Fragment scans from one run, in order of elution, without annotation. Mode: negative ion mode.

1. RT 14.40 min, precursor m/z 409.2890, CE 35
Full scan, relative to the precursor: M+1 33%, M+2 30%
71.1025 Th / 844
77.9935 Th / 907
225.0038 Th / 999
378.0028 Th / 898

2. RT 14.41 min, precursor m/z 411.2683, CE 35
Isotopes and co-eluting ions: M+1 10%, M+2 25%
78.9183 Th / 753
92.4124 Th / 255
110.7644 Th / 237
117.3439 Th / 234
160.6353 Th / 304
173.4010 Th / 582
173.4101 Th / 999
198.5426 Th / 277
202.9299 Th / 318
219.8400 Th / 262
364.4947 Th / 268

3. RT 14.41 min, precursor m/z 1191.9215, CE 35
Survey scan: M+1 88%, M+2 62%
109.8523 Th / 53
148.9545 Th / 60
156.0116 Th / 83
159.1969 Th / 65
205.0479 Th / 68
213.1009 Th / 87
998.7909 Th / 188
1013.8144 Th / 183
1014.8214 Th / 999
1056.8673 Th / 864
1064.1306 Th / 102

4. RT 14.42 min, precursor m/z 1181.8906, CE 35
109.9674 Th / 304
121.9724 Th / 364
223.0251 Th / 406
669.9507 Th / 524
765.7785 Th / 486
807.8940 Th / 544
1014.8232 Th / 999
1056.8690 Th / 895

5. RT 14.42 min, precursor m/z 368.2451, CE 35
81.9633 Th / 280
82.0454 Th / 256
128.8336 Th / 314
172.8188 Th / 290
224.0757 Th / 409
296.0970 Th / 552
314.9049 Th / 305
324.0919 Th / 999
337.9316 Th / 292

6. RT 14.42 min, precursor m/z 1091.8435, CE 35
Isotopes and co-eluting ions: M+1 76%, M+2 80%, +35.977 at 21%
109.9848 Th / 478
122.0935 Th / 593
184.8779 Th / 682
408.4746 Th / 773
473.8322 Th / 999
506.1818 Th / 948
544.9417 Th / 962
553.8987 Th / 851
1025.5466 Th / 859

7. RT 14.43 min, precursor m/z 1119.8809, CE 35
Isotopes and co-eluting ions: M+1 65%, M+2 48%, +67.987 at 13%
159.0353 Th / 21
228.0278 Th / 27
431.0229 Th / 29
480.3078 Th / 26
534.7075 Th / 29
683.1268 Th / 27
687.4815 Th / 31
729.2236 Th / 29
871.6407 Th / 33
931.3187 Th / 30
941.7798 Th / 999
983.8295 Th / 35
1055.8615 Th / 53

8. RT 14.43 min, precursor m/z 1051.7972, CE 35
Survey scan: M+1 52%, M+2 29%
122.0910 Th / 548
126.8985 Th / 493
134.0046 Th / 741
176.9053 Th / 795
199.1311 Th / 753
216.9601 Th / 792
243.1368 Th / 823
281.1575 Th / 895
340.0371 Th / 727
481.4019 Th / 827
694.2814 Th / 848
718.9201 Th / 907
741.3999 Th / 999
841.9181 Th / 862

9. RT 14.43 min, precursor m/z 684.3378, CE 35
112.9848 Th / 948
122.1521 Th / 446
221.0285 Th / 308
474.2004 Th / 291
505.3194 Th / 500
506.3208 Th / 999
553.1688 Th / 266
638.4171 Th / 499

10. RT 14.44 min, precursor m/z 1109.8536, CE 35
104.8758 Th / 57
110.8500 Th / 60
133.0222 Th / 61
162.0905 Th / 77
254.0889 Th / 91
444.7708 Th / 98
650.4919 Th / 106
697.6334 Th / 102
941.7814 Th / 999
980.8991 Th / 99

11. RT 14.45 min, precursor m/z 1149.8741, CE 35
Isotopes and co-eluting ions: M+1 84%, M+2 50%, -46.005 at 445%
122.1379 Th / 55
185.8347 Th / 75
197.9219 Th / 81
199.8453 Th / 59
234.9653 Th / 76
306.9151 Th / 85
414.2184 Th / 79
437.7724 Th / 77
522.0509 Th / 76
539.7487 Th / 71
595.5874 Th / 70
659.9229 Th / 73
828.7910 Th / 75
845.9380 Th / 91
856.9391 Th / 94
998.7874 Th / 122
1013.8256 Th / 155
1014.8223 Th / 999

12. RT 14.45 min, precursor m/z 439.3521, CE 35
65.0713 Th / 383
71.0136 Th / 416
136.9168 Th / 393
166.9234 Th / 999
174.9552 Th / 731
182.1705 Th / 425
234.9109 Th / 477

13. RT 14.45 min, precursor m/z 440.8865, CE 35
122.1624 Th / 132
146.9603 Th / 300
174.9552 Th / 999
189.8383 Th / 122
196.8868 Th / 135
304.9126 Th / 816
353.2365 Th / 133
375.1947 Th / 133

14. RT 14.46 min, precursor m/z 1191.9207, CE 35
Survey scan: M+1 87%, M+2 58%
120.9200 Th / 39
122.0750 Th / 57
203.2215 Th / 54
318.7647 Th / 71
475.8336 Th / 68
506.9637 Th / 68
897.9215 Th / 74
997.7849 Th / 145
1013.8182 Th / 877
1045.7467 Th / 73
1055.8660 Th / 999

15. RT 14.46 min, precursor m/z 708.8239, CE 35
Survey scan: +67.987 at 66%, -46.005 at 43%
121.9606 Th / 406
164.9275 Th / 999
174.9560 Th / 728
232.9149 Th / 344
278.0429 Th / 300
300.9023 Th / 439
379.8080 Th / 339
498.5403 Th / 336
512.2078 Th / 329

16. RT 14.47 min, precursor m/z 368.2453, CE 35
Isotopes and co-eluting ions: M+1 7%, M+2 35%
63.9429 Th / 271
67.9624 Th / 207
80.9536 Th / 246
191.2379 Th / 239
224.0757 Th / 499
259.0393 Th / 291
274.9959 Th / 256
296.0968 Th / 508
324.0916 Th / 999

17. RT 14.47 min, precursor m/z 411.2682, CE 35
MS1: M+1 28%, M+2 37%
78.9183 Th / 999
99.9443 Th / 341
128.8269 Th / 351
257.1880 Th / 345
259.8900 Th / 411
280.7336 Th / 344

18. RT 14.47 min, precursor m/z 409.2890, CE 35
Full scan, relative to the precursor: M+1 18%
75.2259 Th / 135
85.0198 Th / 131
93.7644 Th / 136
113.5746 Th / 134
173.4078 Th / 999
271.1765 Th / 149
387.6537 Th / 136

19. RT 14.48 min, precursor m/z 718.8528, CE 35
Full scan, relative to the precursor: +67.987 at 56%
84.0417 Th / 242
156.0898 Th / 236
174.9565 Th / 999
304.8766 Th / 304
378.9173 Th / 319
517.4394 Th / 247
672.3612 Th / 325
690.7774 Th / 284

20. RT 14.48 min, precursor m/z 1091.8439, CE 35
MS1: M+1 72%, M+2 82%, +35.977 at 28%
116.0294 Th / 520
150.8840 Th / 653
285.1198 Th / 963
342.3499 Th / 826
465.1068 Th / 850
636.4747 Th / 931
871.9736 Th / 879
1026.4685 Th / 999

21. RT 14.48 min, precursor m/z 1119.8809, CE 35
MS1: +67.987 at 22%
147.9564 Th / 23
251.8231 Th / 22
282.2205 Th / 23
403.0673 Th / 22
687.4851 Th / 35
941.7795 Th / 999
1035.2312 Th / 26
1055.8625 Th / 64

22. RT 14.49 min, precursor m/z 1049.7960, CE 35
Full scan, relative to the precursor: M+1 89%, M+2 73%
122.0674 Th / 558
122.0722 Th / 944
124.9943 Th / 712
182.9484 Th / 725
294.8376 Th / 822
319.0342 Th / 927
368.1714 Th / 999
403.4595 Th / 906
554.3646 Th / 917
572.9429 Th / 874
697.4000 Th / 887

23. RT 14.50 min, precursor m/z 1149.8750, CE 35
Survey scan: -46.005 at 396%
109.0065 Th / 41
110.8465 Th / 42
111.8492 Th / 34
133.0179 Th / 40
133.9527 Th / 42
141.0091 Th / 41
173.0162 Th / 52
196.9409 Th / 45
196.9519 Th / 60
230.1320 Th / 61
324.7655 Th / 59
363.2425 Th / 53
423.7801 Th / 69
472.7801 Th / 82
499.9774 Th / 58
669.6384 Th / 67
997.7890 Th / 203
1013.8202 Th / 999

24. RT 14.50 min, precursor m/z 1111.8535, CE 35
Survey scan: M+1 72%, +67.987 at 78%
114.9071 Th / 137
121.0017 Th / 201
122.0057 Th / 187
238.0978 Th / 193
275.0897 Th / 234
366.0713 Th / 217
562.2621 Th / 241
799.6277 Th / 272
941.7825 Th / 999
943.7822 Th / 940

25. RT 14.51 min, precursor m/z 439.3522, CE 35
87.0189 Th / 290
122.0524 Th / 354
132.9738 Th / 290
166.9237 Th / 999
171.0736 Th / 297
172.1971 Th / 356
174.9547 Th / 332
184.9066 Th / 300
222.8417 Th / 295
234.9109 Th / 351
248.1774 Th / 301
296.1859 Th / 282
321.7498 Th / 340
377.3573 Th / 324

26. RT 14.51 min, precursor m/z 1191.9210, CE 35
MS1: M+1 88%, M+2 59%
144.9904 Th / 63
170.1053 Th / 71
172.1889 Th / 73
173.0830 Th / 81
301.3310 Th / 91
376.2769 Th / 109
416.3613 Th / 115
459.9468 Th / 95
545.4980 Th / 114
552.0377 Th / 120
678.6273 Th / 105
813.8399 Th / 100
998.7870 Th / 183
1014.8208 Th / 999
1056.8690 Th / 955

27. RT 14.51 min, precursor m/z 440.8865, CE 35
101.0117 Th / 150
110.0420 Th / 135
121.9797 Th / 199
141.1289 Th / 145
146.9604 Th / 409
174.9551 Th / 973
180.0085 Th / 138
304.9123 Th / 999
340.7274 Th / 152
357.0344 Th / 137

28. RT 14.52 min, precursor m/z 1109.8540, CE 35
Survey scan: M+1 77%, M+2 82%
104.9251 Th / 67
240.8179 Th / 97
249.0039 Th / 122
462.7294 Th / 120
511.3248 Th / 105
941.4687 Th / 107
941.7792 Th / 999

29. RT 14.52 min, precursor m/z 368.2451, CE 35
73.0052 Th / 284
162.0089 Th / 303
199.0446 Th / 356
224.0760 Th / 460
245.2686 Th / 298
268.0652 Th / 474
296.0963 Th / 653
301.3691 Th / 330
324.0920 Th / 999

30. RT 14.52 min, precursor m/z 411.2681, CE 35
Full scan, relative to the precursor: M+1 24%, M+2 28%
70.0745 Th / 484
78.9183 Th / 999
197.8432 Th / 630
375.9863 Th / 603
409.6872 Th / 597

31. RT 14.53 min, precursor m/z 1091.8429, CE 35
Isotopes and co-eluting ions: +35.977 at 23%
122.0731 Th / 593
127.9989 Th / 686
366.2344 Th / 930
448.5338 Th / 860
630.5477 Th / 997
742.0916 Th / 999
820.5710 Th / 947

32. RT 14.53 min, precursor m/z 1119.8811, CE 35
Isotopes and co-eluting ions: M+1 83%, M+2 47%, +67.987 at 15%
111.8506 Th / 23
114.0619 Th / 25
119.1434 Th / 26
124.0929 Th / 27
124.8377 Th / 23
125.0531 Th / 21
303.3122 Th / 32
334.1714 Th / 31
353.9625 Th / 40
448.2132 Th / 32
456.5344 Th / 39
751.1235 Th / 40
800.1254 Th / 35
917.5117 Th / 39
941.7805 Th / 174
942.7829 Th / 999
1056.8639 Th / 106

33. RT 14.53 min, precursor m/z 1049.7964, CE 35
109.1242 Th / 404
109.8733 Th / 442
122.0262 Th / 528
132.1216 Th / 542
228.7353 Th / 649
233.2191 Th / 707
281.7018 Th / 864
335.8054 Th / 999
501.5793 Th / 793
653.1564 Th / 784

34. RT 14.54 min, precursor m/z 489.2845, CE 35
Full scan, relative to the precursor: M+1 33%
68.9952 Th / 242
81.9057 Th / 167
112.9849 Th / 999
148.9483 Th / 172
150.8416 Th / 153
189.7994 Th / 155
192.7822 Th / 155
208.1169 Th / 172
359.9090 Th / 142
380.2110 Th / 157
424.1548 Th / 156
469.2404 Th / 177

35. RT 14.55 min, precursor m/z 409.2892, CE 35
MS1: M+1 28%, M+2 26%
102.9312 Th / 869
214.0414 Th / 825
230.8176 Th / 999
378.3105 Th / 931
398.9945 Th / 877

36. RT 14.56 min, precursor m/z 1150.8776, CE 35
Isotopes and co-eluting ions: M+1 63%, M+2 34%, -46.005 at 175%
121.1571 Th / 50
151.1540 Th / 50
173.1413 Th / 57
190.1350 Th / 56
196.8316 Th / 69
197.7892 Th / 57
220.8055 Th / 69
289.2878 Th / 59
332.2703 Th / 78
402.9110 Th / 67
536.7506 Th / 68
627.1934 Th / 70
924.6285 Th / 76
970.7216 Th / 80
998.7928 Th / 121
1014.8220 Th / 999

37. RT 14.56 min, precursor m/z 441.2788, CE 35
121.9889 Th / 148
146.9606 Th / 286
174.9552 Th / 999
304.8956 Th / 143
304.9125 Th / 764
362.7857 Th / 129
407.1831 Th / 133
432.4806 Th / 148

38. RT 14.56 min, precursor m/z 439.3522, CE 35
69.0134 Th / 362
136.1691 Th / 356
166.2149 Th / 433
166.9232 Th / 999
174.9552 Th / 888
262.1750 Th / 338

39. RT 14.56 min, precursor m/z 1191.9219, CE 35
134.1130 Th / 50
134.1188 Th / 52
184.7970 Th / 58
204.7939 Th / 56
218.7891 Th / 70
351.1784 Th / 89
369.8614 Th / 75
468.3875 Th / 74
502.0186 Th / 81
997.7877 Th / 148
1013.8200 Th / 999
1055.8665 Th / 937

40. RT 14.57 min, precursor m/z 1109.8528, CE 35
111.0906 Th / 53
116.9536 Th / 50
174.1301 Th / 65
237.8519 Th / 84
240.2252 Th / 89
250.2516 Th / 75
262.2288 Th / 92
490.5733 Th / 86
528.6128 Th / 89
630.8473 Th / 86
746.5245 Th / 93
800.6948 Th / 105
941.7801 Th / 999
1014.7355 Th / 91
1082.1285 Th / 107

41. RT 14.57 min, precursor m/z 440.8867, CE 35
72.9276 Th / 99
74.8859 Th / 100
83.9960 Th / 105
146.9605 Th / 427
174.9552 Th / 999
282.9796 Th / 115
304.9122 Th / 753
421.2259 Th / 124

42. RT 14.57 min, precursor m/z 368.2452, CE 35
122.1484 Th / 515
199.0452 Th / 568
224.0756 Th / 988
246.7377 Th / 401
259.2997 Th / 382
296.0962 Th / 999
324.0910 Th / 933

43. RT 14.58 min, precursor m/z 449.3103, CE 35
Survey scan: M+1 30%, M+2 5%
78.0980 Th / 794
87.0749 Th / 799
158.0332 Th / 856
187.7974 Th / 919
255.1560 Th / 827
260.9962 Th / 995
281.0600 Th / 999
354.8308 Th / 866

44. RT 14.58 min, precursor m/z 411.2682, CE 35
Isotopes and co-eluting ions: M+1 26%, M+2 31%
69.0588 Th / 316
78.9183 Th / 999
140.8984 Th / 314
357.2553 Th / 349

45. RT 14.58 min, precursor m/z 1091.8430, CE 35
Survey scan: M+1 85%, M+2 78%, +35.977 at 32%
122.0874 Th / 663
123.9041 Th / 746
145.1893 Th / 745
173.8393 Th / 662
237.1204 Th / 722
278.1651 Th / 835
290.1671 Th / 880
345.0839 Th / 995
404.7688 Th / 913
802.3796 Th / 945
932.0938 Th / 999

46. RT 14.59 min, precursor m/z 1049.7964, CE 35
104.0286 Th / 537
122.0313 Th / 728
136.9423 Th / 711
183.1289 Th / 840
239.8054 Th / 753
309.8692 Th / 875
479.0729 Th / 999
490.3987 Th / 915
921.5347 Th / 999

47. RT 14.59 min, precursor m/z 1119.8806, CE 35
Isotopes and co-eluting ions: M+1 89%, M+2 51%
112.0642 Th / 21
113.0752 Th / 25
122.8747 Th / 25
125.8383 Th / 21
150.8645 Th / 28
303.0514 Th / 30
330.8242 Th / 41
575.2098 Th / 29
623.5928 Th / 32
793.5934 Th / 33
941.7794 Th / 999
1055.8633 Th / 76

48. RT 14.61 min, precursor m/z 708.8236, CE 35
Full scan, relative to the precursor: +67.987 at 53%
122.1620 Th / 498
122.9580 Th / 426
142.0053 Th / 484
164.9268 Th / 999
173.1304 Th / 508
174.9558 Th / 940
227.0598 Th / 424
272.9727 Th / 495
368.8905 Th / 511
378.7816 Th / 469
378.9188 Th / 519
412.4670 Th / 545
445.2063 Th / 484
473.3208 Th / 465
572.6919 Th / 479
652.1362 Th / 491

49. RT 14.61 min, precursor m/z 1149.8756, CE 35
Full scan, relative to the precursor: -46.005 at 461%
119.0005 Th / 41
122.0843 Th / 85
163.1429 Th / 53
177.0088 Th / 74
275.7790 Th / 69
317.0668 Th / 81
351.3196 Th / 85
370.3287 Th / 75
456.3722 Th / 73
623.7075 Th / 76
887.6982 Th / 82
997.7885 Th / 104
1013.8196 Th / 999

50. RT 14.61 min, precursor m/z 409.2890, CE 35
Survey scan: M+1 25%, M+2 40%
65.0620 Th / 781
71.0996 Th / 733
75.0623 Th / 830
141.1641 Th / 737
196.9754 Th / 862
202.2467 Th / 999
211.1561 Th / 921

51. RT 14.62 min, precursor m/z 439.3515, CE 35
74.9563 Th / 400
166.9235 Th / 999
174.9550 Th / 545
234.9108 Th / 581
365.3974 Th / 465

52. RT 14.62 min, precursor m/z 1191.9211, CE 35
122.0668 Th / 55
152.1479 Th / 63
250.9185 Th / 81
266.8034 Th / 86
283.2650 Th / 79
341.9040 Th / 98
759.5273 Th / 93
788.9229 Th / 93
997.7892 Th / 239
1013.8208 Th / 999
1025.8068 Th / 104
1055.8651 Th / 956

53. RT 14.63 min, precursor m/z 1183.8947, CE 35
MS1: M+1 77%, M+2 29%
143.1060 Th / 499
149.0208 Th / 511
240.8032 Th / 686
316.7617 Th / 784
343.2984 Th / 623
351.0738 Th / 705
735.2746 Th / 927
865.7448 Th / 749
867.4160 Th / 760
981.1457 Th / 790
1013.8157 Th / 999
1057.8723 Th / 804

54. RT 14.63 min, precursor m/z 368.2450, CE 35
67.0357 Th / 311
122.1104 Th / 417
166.0622 Th / 320
193.1754 Th / 330
199.0446 Th / 339
224.0764 Th / 753
324.0914 Th / 999
347.7296 Th / 304
355.8847 Th / 318
359.0889 Th / 326

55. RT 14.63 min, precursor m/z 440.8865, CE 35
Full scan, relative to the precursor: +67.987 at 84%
86.0941 Th / 118
146.9604 Th / 366
174.9551 Th / 999
247.9699 Th / 122
304.9124 Th / 722
307.0795 Th / 128
309.0963 Th / 134
342.6990 Th / 116

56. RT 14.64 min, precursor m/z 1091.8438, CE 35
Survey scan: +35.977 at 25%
105.1142 Th / 485
120.9244 Th / 599
122.0963 Th / 703
140.9154 Th / 679
144.0074 Th / 669
159.8167 Th / 727
162.0974 Th / 691
171.1612 Th / 817
206.9344 Th / 999
212.9199 Th / 914
217.0816 Th / 883
254.1281 Th / 771
296.1115 Th / 833
322.7069 Th / 768
324.3751 Th / 798
832.9175 Th / 964

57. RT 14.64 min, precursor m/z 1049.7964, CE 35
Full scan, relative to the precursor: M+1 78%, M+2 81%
102.0151 Th / 512
122.0226 Th / 474
237.8647 Th / 842
295.2462 Th / 907
328.7438 Th / 956
448.8807 Th / 829
757.6500 Th / 999

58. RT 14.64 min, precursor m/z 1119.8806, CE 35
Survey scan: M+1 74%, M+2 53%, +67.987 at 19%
122.0333 Th / 48
122.0443 Th / 41
126.9622 Th / 37
141.8138 Th / 51
172.1120 Th / 49
281.7448 Th / 71
297.8761 Th / 56
363.1425 Th / 61
941.7803 Th / 999
1055.8622 Th / 106

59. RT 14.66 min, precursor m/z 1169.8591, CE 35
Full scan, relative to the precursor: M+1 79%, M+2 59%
145.9960 Th / 592
208.7722 Th / 627
217.2028 Th / 675
225.9074 Th / 628
232.9796 Th / 778
236.0941 Th / 681
260.7876 Th / 683
386.8683 Th / 701
983.7466 Th / 999
1001.7504 Th / 895
1024.2245 Th / 793

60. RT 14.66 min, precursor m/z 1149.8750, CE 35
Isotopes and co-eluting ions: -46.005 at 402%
150.1820 Th / 64
155.0439 Th / 68
186.1132 Th / 62
286.7825 Th / 81
303.9343 Th / 79
307.8805 Th / 81
340.2960 Th / 78
392.4625 Th / 78
393.6942 Th / 81
998.7901 Th / 219
1013.8187 Th / 130
1014.8220 Th / 999
1024.3921 Th / 89
1048.0605 Th / 85

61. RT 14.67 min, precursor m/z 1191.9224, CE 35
115.8461 Th / 53
122.0560 Th / 66
130.0354 Th / 57
136.9317 Th / 52
192.0784 Th / 67
196.8182 Th / 73
211.2095 Th / 69
260.9261 Th / 65
319.9142 Th / 79
941.7783 Th / 112
997.7859 Th / 306
1012.2236 Th / 91
1013.8184 Th / 999
1025.8096 Th / 105
1055.8665 Th / 885

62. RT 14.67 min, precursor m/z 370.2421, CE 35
66.0741 Th / 460
84.1201 Th / 450
112.9849 Th / 999
121.9949 Th / 619
301.2835 Th / 509

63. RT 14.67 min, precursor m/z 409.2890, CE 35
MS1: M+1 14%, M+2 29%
64.4465 Th / 153
77.7155 Th / 145
94.2595 Th / 161
104.5951 Th / 178
147.2875 Th / 205
147.2963 Th / 220
147.3059 Th / 316
147.3156 Th / 536
147.3251 Th / 267
147.3339 Th / 194
147.4807 Th / 152
173.4083 Th / 999
180.8829 Th / 152
233.4482 Th / 154
275.7109 Th / 145
360.3002 Th / 184

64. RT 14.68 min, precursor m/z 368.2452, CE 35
199.2147 Th / 331
224.0753 Th / 555
296.0960 Th / 666
316.9648 Th / 381
324.0908 Th / 999
357.9953 Th / 359
366.0568 Th / 376

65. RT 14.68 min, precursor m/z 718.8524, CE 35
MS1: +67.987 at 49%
99.0641 Th / 329
137.9800 Th / 361
174.9565 Th / 999
208.0441 Th / 390
216.1821 Th / 361
242.0416 Th / 371
242.9436 Th / 370
421.2347 Th / 319
428.0840 Th / 377
672.3633 Th / 416

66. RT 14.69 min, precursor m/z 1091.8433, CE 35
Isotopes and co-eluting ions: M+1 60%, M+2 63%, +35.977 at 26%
119.1618 Th / 485
122.1113 Th / 631
125.8749 Th / 564
304.7554 Th / 723
313.7884 Th / 731
547.7178 Th / 755
554.6220 Th / 787
595.7025 Th / 787
630.4219 Th / 804
708.0006 Th / 999

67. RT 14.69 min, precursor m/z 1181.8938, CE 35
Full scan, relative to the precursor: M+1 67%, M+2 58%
122.0529 Th / 464
140.9464 Th / 444
158.1956 Th / 411
209.7832 Th / 467
221.9841 Th / 567
271.7497 Th / 514
291.8796 Th / 579
298.3561 Th / 555
1056.8669 Th / 999

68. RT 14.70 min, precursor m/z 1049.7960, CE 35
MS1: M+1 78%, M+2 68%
122.0867 Th / 830
154.9861 Th / 713
192.9087 Th / 801
277.7612 Th / 778
525.9082 Th / 999

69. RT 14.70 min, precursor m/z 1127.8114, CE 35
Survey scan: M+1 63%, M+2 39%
122.1032 Th / 699
130.1644 Th / 768
197.7683 Th / 792
241.8150 Th / 999
262.7183 Th / 896
337.7688 Th / 914
361.4165 Th / 954
383.3624 Th / 910
413.7940 Th / 978
548.1395 Th / 899

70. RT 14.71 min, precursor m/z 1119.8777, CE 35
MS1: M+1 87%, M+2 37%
106.9227 Th / 65
108.0412 Th / 82
114.9454 Th / 80
127.1105 Th / 79
206.1591 Th / 115
230.8945 Th / 130
239.1311 Th / 105
262.8836 Th / 114
287.8511 Th / 109
287.8723 Th / 108
297.3631 Th / 113
428.7002 Th / 123
460.8555 Th / 106
941.7807 Th / 999
1055.8687 Th / 198

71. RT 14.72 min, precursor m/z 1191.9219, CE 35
122.0785 Th / 50
142.0247 Th / 52
161.0940 Th / 57
222.8890 Th / 67
230.2682 Th / 58
318.3565 Th / 61
330.0865 Th / 57
359.9408 Th / 62
514.6114 Th / 62
572.3895 Th / 63
759.5224 Th / 121
997.7870 Th / 201
1013.8188 Th / 999
1055.8658 Th / 916

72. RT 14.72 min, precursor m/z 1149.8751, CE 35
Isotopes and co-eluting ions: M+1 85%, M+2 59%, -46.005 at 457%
119.9275 Th / 37
163.0913 Th / 36
399.7511 Th / 65
429.0197 Th / 52
438.8696 Th / 46
502.1012 Th / 53
575.6761 Th / 54
717.4628 Th / 57
759.5270 Th / 69
892.4149 Th / 55
964.9595 Th / 53
997.7914 Th / 210
1013.8193 Th / 999

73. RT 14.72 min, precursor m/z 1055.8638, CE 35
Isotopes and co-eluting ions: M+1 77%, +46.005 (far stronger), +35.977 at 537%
101.8579 Th / 286
104.0298 Th / 303
108.9193 Th / 315
122.1028 Th / 529
132.8483 Th / 399
148.8477 Th / 441
178.0092 Th / 540
490.7920 Th / 608
947.0037 Th / 628
1055.8666 Th / 999

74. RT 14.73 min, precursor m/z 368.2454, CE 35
87.0533 Th / 354
95.0660 Th / 297
214.2272 Th / 332
224.0764 Th / 718
260.1926 Th / 293
296.0970 Th / 460
324.0920 Th / 999

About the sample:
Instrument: Obitrap ID-X Tribrid
Method: HILIC, negative ESI, metabolomics
Run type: pooled QC
Run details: material: Bone
Title: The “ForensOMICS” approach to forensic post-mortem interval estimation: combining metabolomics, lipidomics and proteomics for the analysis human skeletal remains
